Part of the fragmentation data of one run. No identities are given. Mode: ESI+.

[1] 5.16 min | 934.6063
<peaks>
{623.504, 100.0};
{852.556, 29.8};
{876.553, 19.7};
{883.535, 15.8};
{898.539, 6.9};
{900.552, 23.5}
</peaks>

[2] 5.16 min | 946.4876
<peaks>
{184.073, 5.9};
{527.297, 4.6};
{531.218, 17.9};
{623.504, 100.0};
{693.366, 6.2};
{749.437, 8.6};
{852.546, 38.5};
{859.461, 9.0};
{876.552, 52.3};
{883.532, 13.1};
{898.534, 6.6};
{900.555, 23.8};
{934.635, 51.4};
{946.491, 41.7}
</peaks>

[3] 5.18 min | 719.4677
<peaks>
{184.072, 14.9};
{219.174, 100.0};
{496.273, 9.4};
{702.407, 5.6};
{702.452, 44.6};
{719.466, 64.0}
</peaks>

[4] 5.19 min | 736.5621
<peaks>
{184.072, 4.1};
{540.474, 23.0};
{664.464, 30.3};
{678.503, 11.3};
{723.538, 100.0}
</peaks>

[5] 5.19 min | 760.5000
<peaks>
{184.073, 30.1};
{540.472, 15.2};
{619.470, 10.7};
{664.468, 24.7};
{678.506, 27.4};
{702.557, 53.7};
{723.534, 100.0};
{736.534, 40.8};
{760.499, 25.4}
</peaks>

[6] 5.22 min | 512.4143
<peaks>
{301.141, 28.4};
{327.199, 8.6};
{383.332, 100.0};
{512.411, 15.6}
</peaks>

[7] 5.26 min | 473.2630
<peaks>
{59.062, 27.3};
{149.022, 100.0};
{167.033, 8.0};
{279.160, 19.1};
{301.142, 13.7};
{391.283, 75.6};
{391.340, 4.7};
{447.288, 10.6};
{447.315, 7.0};
{447.346, 15.1};
{447.381, 7.7};
{447.404, 4.5};
{464.361, 4.1};
{464.389, 8.6};
{464.440, 13.2};
{473.261, 23.5}
</peaks>

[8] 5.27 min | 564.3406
<peaks>
{131.086, 4.6};
{159.023, 9.6};
{159.081, 53.3};
{215.084, 10.4};
{219.174, 19.7};
{253.124, 7.2};
{260.168, 6.5};
{346.174, 12.7};
{391.284, 11.2};
{473.269, 6.2};
{523.259, 100.0};
{564.348, 33.4}
</peaks>

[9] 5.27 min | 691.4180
<peaks>
{219.174, 4.3};
{301.139, 7.1};
{313.273, 10.8};
{346.180, 4.5};
{413.266, 25.2};
{523.261, 23.0};
{564.340, 14.7};
{599.375, 4.6};
{599.501, 100.0}
</peaks>

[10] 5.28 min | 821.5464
<peaks>
{217.158, 17.2};
{219.174, 100.0};
{260.165, 10.7};
{346.175, 29.1};
{564.344, 81.1};
{632.328, 42.6};
{688.394, 24.1};
{744.458, 5.1};
{782.513, 32.2};
{817.547, 90.4};
{821.548, 7.0}
</peaks>

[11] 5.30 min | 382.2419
<peaks>
{59.057, 100.0};
{87.046, 64.3};
{88.111, 16.8};
{101.059, 6.8};
{102.126, 13.6};
{115.078, 55.4};
{173.115, 29.5};
{175.129, 17.8};
{347.243, 25.1};
{365.210, 8.6};
{365.253, 25.7};
{382.240, 8.8}
</peaks>

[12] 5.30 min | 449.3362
<peaks>
{59.064, 72.4};
{301.143, 5.9};
{413.265, 100.0};
{449.340, 20.1}
</peaks>

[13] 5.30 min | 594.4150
<peaks>
{119.086, 5.3};
{177.093, 5.6};
{301.139, 6.3};
{413.267, 100.0};
{443.316, 7.3};
{449.341, 35.8}
</peaks>

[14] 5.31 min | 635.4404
<peaks>
{59.064, 12.2};
{177.091, 9.2};
{301.141, 4.1};
{413.267, 100.0};
{427.315, 5.8};
{443.317, 11.3};
{449.339, 44.7};
{594.372, 7.6};
{594.441, 46.0};
{594.497, 6.4};
{635.434, 19.5}
</peaks>

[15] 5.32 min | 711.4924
<peaks>
{59.063, 5.6};
{184.074, 4.7};
{653.441, 2.0};
{701.559, 11.4};
{704.523, 20.1};
{709.227, 0.8};
{711.493, 100.0}
</peaks>

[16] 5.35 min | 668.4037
<peaks>
{415.179, 4.4};
{621.344, 100.0};
{651.377, 23.8};
{653.437, 52.2}
</peaks>

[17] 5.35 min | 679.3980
<peaks>
{59.064, 24.5};
{539.252, 4.1};
{595.316, 10.4};
{621.343, 100.0};
{651.381, 28.5};
{653.435, 55.6};
{668.410, 4.8}
</peaks>

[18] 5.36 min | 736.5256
<peaks>
{184.073, 22.3};
{595.469, 31.8};
{621.343, 22.0};
{651.376, 6.0};
{653.436, 11.1};
{679.372, 71.7};
{717.584, 30.7};
{736.518, 100.0}
</peaks>

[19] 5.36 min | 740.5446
<peaks>
{88.113, 15.9};
{184.073, 8.8};
{311.258, 3.7};
{595.469, 39.1};
{621.346, 12.0};
{653.439, 5.6};
{679.370, 43.8};
{717.592, 13.5};
{736.522, 87.0};
{740.546, 100.0}
</peaks>

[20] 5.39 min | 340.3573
<peaks>
{149.023, 100.0};
{150.027, 54.7};
{151.029, 64.5};
{206.089, 5.6};
{207.091, 7.4};
{281.162, 8.2};
{323.216, 4.0};
{340.356, 68.1}
</peaks>

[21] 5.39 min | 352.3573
<peaks>
{74.098, 16.2};
{149.024, 28.8};
{150.025, 18.6};
{151.028, 21.3};
{207.090, 6.0};
{281.163, 4.7};
{281.186, 3.6};
{340.189, 3.1};
{340.357, 76.0};
{352.356, 100.0}
</peaks>

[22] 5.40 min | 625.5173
<peaks>
{163.114, 4.1};
{165.090, 19.7};
{339.287, 4.2};
{340.358, 5.7};
{352.358, 14.0};
{429.373, 100.0};
{625.513, 31.2}
</peaks>

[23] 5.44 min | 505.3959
<peaks>
{59.062, 21.5};
{149.026, 100.0};
{167.035, 10.8};
{203.129, 6.5};
{279.153, 4.9};
{279.166, 10.7};
{279.187, 8.9};
{289.180, 9.0};
{307.190, 6.7};
{391.283, 82.9};
{427.386, 11.8};
{429.373, 10.7};
{447.251, 6.4};
{447.297, 24.1};
{447.344, 86.6};
{478.291, 5.0};
{478.318, 6.6};
{478.400, 30.8}
</peaks>

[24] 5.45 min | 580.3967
<peaks>
{133.065, 22.7};
{149.025, 54.2};
{167.033, 11.2};
{279.157, 13.5};
{289.180, 14.0};
{301.142, 7.8};
{391.282, 99.4};
{413.307, 27.1};
{427.300, 14.8};
{429.376, 23.2};
{429.410, 7.4};
{447.279, 18.0};
{447.315, 5.7};
{447.349, 100.0};
{478.379, 19.6};
{505.416, 12.1};
{505.463, 8.1};
{563.312, 6.4}
</peaks>

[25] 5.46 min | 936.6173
<peaks>
{184.073, 8.7};
{717.488, 4.0};
{878.568, 100.0};
{900.555, 10.9};
{936.622, 30.0}
</peaks>

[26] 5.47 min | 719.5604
<peaks>
{184.073, 84.2};
{692.520, 100.0};
{719.565, 50.5}
</peaks>

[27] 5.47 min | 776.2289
<peaks>
{184.074, 78.7};
{299.062, 4.2};
{355.072, 9.1};
{371.100, 13.0};
{445.115, 6.5};
{692.521, 100.0};
{719.567, 90.2};
{776.233, 26.8}
</peaks>

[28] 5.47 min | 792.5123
<peaks>
{184.073, 36.0};
{223.062, 4.2};
{299.062, 8.9};
{310.278, 7.2};
{355.069, 14.9};
{371.104, 15.9};
{385.270, 48.1};
{445.124, 8.3};
{503.101, 5.8};
{603.523, 6.7};
{692.516, 100.0};
{719.569, 66.1};
{776.225, 32.5};
{776.521, 9.9};
{792.509, 71.3}
</peaks>

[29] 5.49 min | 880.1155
<peaks>
{125.001, 5.1};
{184.073, 100.0};
{185.076, 28.8};
{186.078, 7.3};
{695.501, 6.7};
{877.764, 6.6}
</peaks>

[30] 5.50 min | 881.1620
<peaks>
{184.074, 100.0};
{185.077, 31.1};
{186.078, 16.0};
{696.505, 11.6};
{878.758, 5.4};
{879.577, 15.0}
</peaks>

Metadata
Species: Mus musculus
Method: QTOF positive mode
Sex: male
Genotype: ABCA1/ABCG1 double knockout, RPE specific (Tyrosinase Cre)
Time: 1 year old
Material: retinal tissue
Project: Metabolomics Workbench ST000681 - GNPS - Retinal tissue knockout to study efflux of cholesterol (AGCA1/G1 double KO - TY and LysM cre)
